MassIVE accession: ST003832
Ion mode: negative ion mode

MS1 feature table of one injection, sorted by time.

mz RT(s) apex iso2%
130.033 760 1.2e5 -
534.084 760 7.1e4 -
138.985 760 5.1e4 -
174.017 760 4.9e4 -
304.094 760 4.3e4 -
631.152 762 2.4e5 -
552.096 762 1.9e5 -
574.081 762 1.6e5 -
287.053 762 1.5e5 -
653.134 762 5.1e4 -
263.041 762 1.3e5 -
610.172 762 1.2e5 -
346.079 762 8.9e4 -
318.084 762 8.3e4 -
327.065 762 7.4e4 -
496.107 762 6.9e4 -
342.036 762 4.7e4 -
480.112 762 4.1e4 -
348.044 763 1.3e5 -
146.046 763 1.2e5 -
326.050 763 6.9e4 -
319.032 765 3.2e5 -
85.030 765 2.8e5 -
330.048 765 1.8e5 -
197.007 765 8.2e4 -
349.042 766 9.4e4 -
130.023 768 1.0e5 -
320.035 768 4.6e4 -
461.059 771 7.2e4 -
233.031 771 1.1e5 -
422.089 771 1.1e5 -
355.051 773 5.2e4 -
383.048 773 4.1e4 -
304.062 777 2.0e5 5
71.014 780 2.4e5 -
344.027 780 1.0e5 -
175.034 780 4.8e4 -
307.066 782 7.4e4 -
337.042 787 1.2e5 -
78.959 787 6.1e4 -
356.977 787 4.5e4 -
587.916 787 4.2e4 -
565.935 788 1.5e5 -
317.016 788 5.7e4 -
272.472 788 4.4e4 -
175.035 788 4.4e4 -
532.969 790 5.1e4 -
579.030 793 1.6e5 -
442.018 793 8.4e4 -
427.055 793 4.9e4 -
271.473 793 2.7e5 -
465.095 794 5.6e4 -
566.938 794 4.2e4 -
320.027 794 5.4e4 -
361.042 796 5.5e5 4
349.043 796 2.1e5 -
141.020 796 5.2e4 -
90.972 798 6.6e4 -
518.080 798 4.6e4 -
312.037 799 1.0e5 -
237.872 799 4.6e4 -
238.871 799 4.4e4 -
240.871 800 5.7e4 -
117.020 801 5.7e5 -
78.959 801 5.5e4 -
254.016 802 8.2e4 -
231.015 802 5.8e4 -
159.030 804 5.5e4 -
388.946 804 4.5e4 -
128.036 807 3.5e5 -
347.027 810 3.6e5 -
127.004 810 2.8e5 -
245.031 810 4.8e4 -
96.970 813 3.0e5 -
147.030 815 5.5e5 -
145.099 815 6.5e4 -
226.997 815 5.0e4 -
153.113 818 2.0e5 -
331.032 822 5.4e4 -
292.978 825 6.1e4 -
117.020 826 6.0e5 -
148.986 826 4.2e4 -
370.956 827 6.1e4 -
128.036 829 3.7e5 -
134.048 829 5.0e4 -
147.030 830 4.9e5 -
170.994 830 7.9e4 -
101.025 832 4.5e5 -
319.032 833 8.3e4 -
105.020 833 2.2e5 -
364.027 835 7.5e4 -
131.083 835 1.8e5 -
159.528 835 4.5e4 -
342.045 836 3.2e5 -
216.052 836 5.7e4 -
345.059 838 1.3e5 -
240.052 838 9.5e4 -
293.177 838 9.9e4 -
117.020 841 5.9e5 -
131.083 841 3.9e5 -
